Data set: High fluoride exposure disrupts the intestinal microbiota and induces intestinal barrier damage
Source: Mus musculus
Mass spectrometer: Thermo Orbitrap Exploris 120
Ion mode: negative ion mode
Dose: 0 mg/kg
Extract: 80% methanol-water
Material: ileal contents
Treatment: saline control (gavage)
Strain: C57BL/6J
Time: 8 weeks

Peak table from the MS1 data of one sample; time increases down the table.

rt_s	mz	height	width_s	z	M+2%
201	524.2718	9.5e5	3	1	-
201	247.0277	5.4e5	4	1	-
201	543.0441	1.5e6	3	1	5
201	75.0086	1.4e6	3	-	-
201	272.0957	6.6e5	2	1	-
201	292.0854	4.3e5	4	-	-
201	258.1342	1.7e6	2	1	-
201	369.0276	1.4e6	4	1	-
201	413.0901	5.7e5	3	1	-
201	242.0221	5.0e5	2	1	34
201	366.8866	4.7e5	2	1	87
202	189.1128	1.8e6	2	1	-
202	422.1559	1.0e6	2	1	-
202	316.1761	8.3e5	2	1	-
202	457.1137	4.5e5	2	1	-
202	385.1061	4.2e5	3	1	-
203	275.0225	1.9e6	3	1	4
203	335.1341	1.1e6	6	1	-
203	397.0980	5.3e5	2	1	-
203	263.1397	4.8e5	2	1	-
203	365.1960	4.1e5	2	1	-
203	197.8075	3.2e6	5	-	-
203	195.8105	2.5e6	5	-	-
203	272.1134	1.5e6	4	1	-
203	242.9964	1.4e6	4	1	5
203	252.1002	4.7e5	2	-	-
203	279.1191	4.6e5	2	1	-
203	376.9647	4.5e5	2	1	95
203	87.0086	1.6e6	6	1	-
203	293.0984	8.4e5	2	-	-
203	390.9439	7.3e5	2	1	85
203	354.9672	5.6e5	2	1	51
203	461.2134	4.6e5	2	1	-
203	313.0856	4.3e5	3	1	-
203	319.9987	3.8e5	2	1	25
204	188.0924	1.3e6	2	1	-
204	539.2488	2.2e6	2	1	-
204	259.1182	1.3e6	3	1	-
204	356.1817	5.9e5	2	1	-
204	463.0872	1.7e6	3	1	5
204	294.1011	1.4e6	3	1	6
205	252.0865	7.1e5	3	1	-
205	402.1331	7.8e5	2	1	-
205	243.1709	7.5e5	3	-	-
205	300.1348	6.5e5	2	1	-
205	489.1758	4.6e5	2	1	-
205	270.0978	1.6e6	2	1	-
205	203.0921	1.0e6	2	1	-
205	421.1355	3.4e6	2	1	4
205	411.1065	6.8e5	2	1	32
205	375.1303	6.6e5	2	1	-
205	274.1113	4.4e5	2	1	-
206	411.0741	6.6e5	3	1	-
206	239.9968	4.4e5	4	1	-
206	258.9913	4.2e5	5	-	-
206	371.0933	9.8e5	2	1	-
206	350.1269	4.2e5	4	1	-
206	220.0610	6.8e5	2	1	-
206	345.1182	5.9e5	2	1	-
206	271.0467	5.5e5	2	1	-
207	228.1237	5.4e5	3	-	-
207	255.0870	7.8e5	3	1	-
207	320.1166	5.9e5	2	1	-
207	461.1659	4.9e5	2	1	-
207	351.0680	3.0e6	2	1	8
207	338.0876	1.3e6	2	1	-
207	261.0876	1.3e6	3	1	-
207	485.2244	7.3e5	2	1	-
208	260.1498	3.5e6	2	1	-
208	263.1032	5.1e5	2	1	-
208	217.1078	4.3e5	2	-	-
208	467.1874	4.1e5	2	-	-
208	258.1342	2.7e6	2	1	-
208	559.2250	8.3e5	2	1	-
208	416.0584	7.6e5	4	1	10
208	440.1687	5.9e5	2	1	35
208	195.8105	3.2e6	4	1	-
208	241.1189	2.7e6	2	1	-
208	201.8017	4.4e5	4	-	-
208	287.1241	4.0e5	2	-	-
209	286.1290	1.3e6	2	1	-
209	243.1710	1.1e6	2	1	-
209	459.1863	9.5e5	2	1	-
209	617.2013	7.8e5	2	-	-
209	189.8577	7.2e5	12	-	-
209	557.1075	1.6e6	9	1	8
209	75.0086	1.5e6	2	-	-
209	187.8606	1.1e6	12	-	-
209	387.1235	4.2e5	2	-	-
209	532.1484	1.2e6	2	1	-
209	382.1346	9.4e5	2	1	-
209	479.9808	6.2e5	2	1	85
209	259.0752	4.8e5	2	-	-
209	444.0037	4.2e5	2	-	-
209	639.2856	3.8e5	1	-	-
209	470.0687	3.8e5	3	1	-
210	222.0802	1.9e6	3	1	5
210	383.0433	7.3e5	3	1	-
210	673.1431	4.6e5	3	1	-
210	493.1705	4.6e5	3	1	-
210	321.1548	3.1e6	4	1	-
210	87.0086	1.5e6	4	-	-
211	381.0752	3.4e6	3	1	4
211	228.1237	1.0e6	3	1	-
211	273.0908	1.0e6	3	1	-
211	580.2238	5.8e5	2	1	-
211	332.0802	2.1e6	3	1	6
211	278.1061	7.7e5	3	-	-
211	617.2015	6.5e5	2	1	-
211	350.1267	3.9e5	5	-	-
211	215.0921	1.4e6	7	1	-
211	517.1002	7.2e5	2	1	-
211	437.1442	6.6e5	2	1	-
211	469.0804	4.6e5	3	-	-
211	440.1678	4.4e5	2	1	28
211	370.0679	4.1e5	3	-	-
212	447.1545	1.5e6	2	1	-
212	541.2643	9.4e5	2	1	9
212	402.0055	7.6e5	2	1	18
212	330.0645	5.9e5	3	1	-
212	541.1124	4.0e5	3	-	-
212	165.0190	2.0e6	14	1	-
212	75.0086	1.5e6	2	-	-
212	306.1010	7.7e5	3	1	-
212	549.2182	7.6e5	2	1	-
212	250.0715	3.9e5	2	-	-
212	203.0921	9.0e5	2	1	-
213	482.1691	4.6e5	3	1	-
213	216.1237	4.3e5	4	-	-
213	277.1553	4.6e5	2	1	-
213	527.0493	1.3e6	3	1	7
213	301.1398	6.4e5	2	1	11
213	272.1498	5.9e5	2	1	-
214	197.8076	3.3e6	7	-	-
214	87.0086	1.5e6	1	-	-
214	365.0804	1.0e6	3	1	-
214	557.1329	5.1e5	3	1	-
214	199.8046	1.6e6	7	-	-
214	416.1917	1.6e6	2	1	-
214	537.1969	1.5e6	2	1	5
214	231.1346	6.4e5	2	1	-
214	222.0260	3.9e5	2	-	-
214	515.1915	7.4e5	3	1	7
214	379.2117	4.1e5	3	1	-
214	259.1182	4.1e5	3	1	-
214	287.0225	7.1e5	4	1	-
214	363.1801	4.6e5	2	1	-
215	435.1402	1.1e6	2	1	-
215	362.1269	9.5e5	2	-	-
215	359.1926	7.4e5	2	1	-
215	418.2074	3.2e6	2	1	-
215	129.0555	2.1e6	6	1	-
215	336.0718	1.8e6	2	1	-
215	535.1812	6.2e5	2	1	-
215	595.2023	4.5e5	2	1	-
215	537.2334	4.4e5	2	1	-
215	499.2544	4.0e5	3	-	-
215	242.1029	8.3e5	3	1	-
215	477.1759	6.3e5	2	1	-
215	321.0941	5.2e5	2	-	-
216	291.0650	3.2e6	3	1	96
216	323.0799	1.6e6	3	1	-
216	409.2220	3.9e5	3	1	-
216	365.1961	2.0e6	2	1	-
216	421.1827	7.6e5	2	1	-
216	529.1013	4.6e5	3	1	-
216	213.0765	1.3e6	2	1	-
216	243.1233	6.2e5	2	-	-
216	393.1908	5.3e5	2	1	-
216	277.1552	1.4e6	2	1	-
216	186.1132	1.3e6	2	1	-
216	213.9634	9.7e5	9	-	-
216	247.1182	8.8e5	2	1	-
216	308.1166	5.0e5	6	-	-
216	559.0214	4.6e5	3	1	-
217	377.1959	2.0e6	4	1	10
217	319.1393	8.4e5	2	1	-
217	240.1237	6.6e5	2	-	-
217	436.1062	4.1e5	3	1	-
217	599.1429	3.9e5	4	1	-
217	403.1532	1.1e6	2	1	-
217	681.1844	7.9e5	7	1	14
217	663.1740	1.7e6	7	1	13
217	227.9824	1.2e6	5	-	-
217	527.2495	1.1e6	3	-	-
217	228.1237	4.9e5	3	-	-
218	187.8606	1.1e6	7	-	-
218	189.8577	7.1e5	7	-	-
218	244.1186	7.1e5	3	1	-
218	172.0975	5.5e5	2	-	-
218	539.2489	5.2e5	5	1	-
218	379.0958	4.0e5	3	1	-
218	195.8105	2.6e6	7	-	-
218	190.0505	6.6e5	2	1	-
218	131.0711	4.4e5	3	-	-
218	395.0794	4.2e5	4	-	-
218	201.8016	4.0e5	7	-	-
218	162.8387	1.9e6	7	-	-
218	164.8358	6.6e5	8	-	-
218	160.8417	1.9e6	8	-	-
218	481.2435	1.4e6	2	1	-
218	171.0659	1.0e6	2	-	-
218	541.2646	7.7e5	2	1	-
218	125.0605	6.3e5	2	-	-
218	169.0502	3.9e5	3	-	-
219	192.0662	1.4e6	2	-	-
219	381.2273	9.7e5	2	1	-
219	347.1337	9.4e5	3	1	-
219	342.1913	9.3e5	2	1	-
219	499.0639	8.2e5	1	1	34
219	275.1034	5.5e5	2	1	-
219	409.0586	4.8e5	3	-	-
219	597.2182	4.5e5	2	1	-
219	516.2622	1.7e6	4	1	-
219	493.1455	6.5e5	3	-	-
219	404.1739	6.1e5	2	1	-
219	306.1372	5.7e5	3	-	-
219	524.2159	5.6e5	3	1	-
219	300.1265	3.8e5	3	-	-
220	351.0687	1.1e6	3	-	-
220	395.2064	8.8e5	2	-	-
220	747.1764	6.5e5	1	1	-
220	501.1964	6.3e5	2	1	-
220	332.1166	6.1e5	4	-	-
220	319.0582	2.9e6	3	1	29
220	318.1008	1.4e6	3	1	-
220	379.2117	9.8e5	3	-	-
220	601.2128	9.1e5	2	-	-
220	107.0513	9.0e5	2	-	-
220	427.2330	8.9e5	3	-	-
220	589.1529	8.4e5	2	1	-
220	107.0486	7.8e5	2	-	-
220	859.2475	6.6e5	5	-	-
220	559.1593	6.5e5	3	1	-
220	113.0242	5.7e5	3	-	-
220	175.0244	5.6e5	2	-	-
220	288.1446	4.5e5	2	-	-
220	283.9866	4.0e5	3	-	-
220	365.0801	1.9e6	3	1	-
220	369.0637	8.8e5	3	1	-
220	237.0797	6.1e5	5	-	-
220	383.0060	5.9e5	3	-	-
220	527.0851	4.0e5	3	-	-
220	508.2210	3.2e6	2	1	-
220	261.1337	7.8e5	3	-	-
220	834.3327	4.8e5	2	-	-
220	244.0042	3.9e5	6	-	-
221	203.0015	2.7e6	3	1	5
221	392.1375	1.1e6	3	1	-
221	231.9312	3.9e5	44	-	-
221	443.9231	8.5e5	3	1	92
221	407.9458	8.0e5	3	1	59
221	481.1340	5.6e5	2	-	-
221	121.0292	4.6e5	3	-	-
221	378.1581	2.3e6	3	1	-
221	333.6393	1.6e6	5	-	-
221	215.0920	9.6e5	3	-	-
221	172.0975	6.8e5	2	-	-
221	561.1752	5.6e5	3	1	-
221	525.2332	4.3e5	3	-	-
222	240.1236	1.1e6	3	-	-
222	332.6314	4.7e5	5	-	-
222	406.1527	5.8e5	3	1	-
222	241.1075	5.4e5	3	-	-
222	214.1080	1.6e6	2	1	-
222	228.1236	1.2e6	2	1	-
222	497.0745	6.9e5	4	1	-
222	162.0226	5.0e5	2	-	-
222	349.1493	3.5e6	2	1	5
222	320.1166	1.8e6	6	1	6
222	473.1446	9.7e5	2	1	-
222	207.0692	9.0e5	4	-	-
222	334.1413	5.4e5	5	2	-
222	277.9969	5.0e5	3	-	-
223	625.1764	1.3e6	2	1	-
223	254.1028	6.6e5	4	1	-
223	305.1340	6.2e5	3	-	-
223	489.1752	4.9e5	2	-	-
223	278.1156	4.7e5	2	-	-
223	511.1478	1.3e6	3	1	20
223	579.1711	8.2e5	2	1	-
223	112.9854	6.8e5	41	-	-
223	477.1755	1.4e6	2	1	-
223	527.2852	6.9e5	2	-	-
223	525.2705	5.5e5	4	-	-
223	369.1113	2.9e6	3	-	-
223	354.1369	2.2e6	3	1	-
223	173.0815	1.1e6	2	1	-
223	229.1076	7.5e5	2	1	-
223	368.1163	6.5e5	3	-	-
223	430.1533	5.0e5	3	1	-
224	199.8045	1.8e6	6	-	-
224	201.8016	4.7e5	6	-	-
224	304.6137	1.5e6	8	-	-
224	525.3016	4.6e5	16	-	-
224	527.1222	4.1e5	3	-	-
224	553.1011	2.7e6	3	1	-
224	164.8357	8.9e5	6	-	-
224	389.1227	8.2e5	3	1	-
224	344.1160	4.0e5	3	-	-
224	405.2112	3.9e5	2	-	-
225	195.8104	3.0e6	6	-	-
225	162.8386	2.2e6	7	-	-
225	262.1110	6.2e5	3	-	-
225	425.2171	6.1e5	2	-	-
225	250.1078	4.9e5	2	-	-
225	377.1955	4.0e5	6	1	-
225	509.2394	3.9e5	2	-	-
225	256.1184	2.1e6	5	1	-
225	362.1635	1.1e6	5	1	-
225	489.1386	6.1e5	2	-	-
225	370.1147	5.9e5	3	-	-
225	547.2771	5.3e5	8	-	-
225	413.1236	4.9e5	3	-	-
225	598.2649	1.3e6	3	1	-
225	189.8576	7.5e5	6	-	-
225	132.5710	7.3e5	4	-	-
225	531.2392	6.7e5	1	-	-
225	910.4976	5.7e5	2	1	-
225	718.2912	5.2e5	3	1	-
225	290.1060	5.1e5	2	-	-
226	160.8416	2.4e6	10	-	-
226	508.2199	1.2e6	5	-	-
226	187.8605	1.0e6	6	-	-
226	317.1137	9.6e5	2	-	-
226	531.2277	7.8e5	2	-	-
226	163.0396	5.3e5	3	-	-
226	447.0554	5.1e5	2	-	-
226	530.5916	4.7e5	1	-	-
226	522.2003	4.6e5	2	-	-
226	523.1478	9.4e5	4	-	-
226	305.9954	4.9e5	1	-	-
226	343.9690	4.6e5	2	-	-
226	371.1272	2.1e6	3	-	-
226	534.2805	1.0e6	3	-	-
226	341.9720	8.4e5	2	-	-
226	365.1957	5.1e5	2	-	-
226	405.1214	5.0e5	2	-	-
226	630.2026	4.6e5	3	1	-
226	593.1859	2.5e6	2	1	-
226	498.2524	2.1e6	4	1	-
226	171.1022	8.8e5	2	-	-
226	889.2569	5.5e5	5	-	-
226	301.1649	4.6e5	2	-	-
226	280.1030	4.3e5	2	-	-
227	75.0086	1.6e6	21	-	-
227	278.1062	8.1e5	3	-	-
227	661.1580	6.3e5	5	-	-
227	367.0848	4.4e5	2	-	-
227	524.2315	3.9e5	3	-	-
227	347.1335	2.4e6	2	1	-
227	87.0085	1.8e6	19	-	-
227	524.2981	1.4e6	18	-	-
227	300.1444	1.3e6	3	-	-
227	251.0588	1.2e6	3	-	-
227	322.1322	9.9e5	3	-	-
227	533.1647	5.6e5	2	-	-
227	541.2643	5.3e5	5	-	-
227	978.3778	1.7e6	3	1	25
227	387.2015	1.4e6	2	1	-
227	718.3825	1.2e6	1	-	-
227	510.0887	8.8e5	2	-	-
227	635.1068	7.7e5	1	-	-
227	303.6059	6.6e5	9	-	-
227	483.0690	2.0e6	2	1	33
227	125.0682	1.1e6	3	-	-
227	332.1165	1.0e6	5	-	-
227	286.1654	4.9e5	3	-	-
227	757.3935	4.8e5	3	-	-
228	568.2553	1.0e6	4	1	-
228	346.1320	6.2e5	4	-	-
228	388.1785	6.2e5	4	-	-
228	711.3583	5.6e5	2	-	-
228	619.1480	3.9e5	2	-	-
228	962.3829	1.2e6	2	1	-
228	377.1445	1.2e6	4	-	-
228	336.1478	8.7e5	3	-	-
228	363.1799	5.4e5	3	-	-
228	499.9683	4.9e5	2	-	-
228	646.1959	4.2e5	3	-	-
228	206.0817	1.1e6	2	-	-
228	344.6535	7.1e5	2	2	-
228	351.2167	6.8e5	2	-	-
228	360.1110	6.1e5	2	-	-
228	227.3105	4.7e5	2	-	-
229	390.1579	1.2e6	3	1	-
229	674.3207	8.6e5	4	-	-
229	690.3158	7.8e5	4	1	-
229	519.1861	7.3e5	2	1	-
229	582.2709	6.4e5	3	-	-
229	443.1902	4.0e5	3	-	-
229	128.5721	5.5e5	2	-	-
229	525.2696	2.8e6	2	1	-
229	544.2565	1.1e6	5	-	-
229	276.0904	6.5e5	3	-	-
229	374.1268	6.5e5	5	-	-
229	284.1497	6.2e5	2	-	-
229	359.0431	4.3e5	3	-	-
229	332.1531	4.0e5	2	-	-
229	352.1244	6.6e5	4	-	-
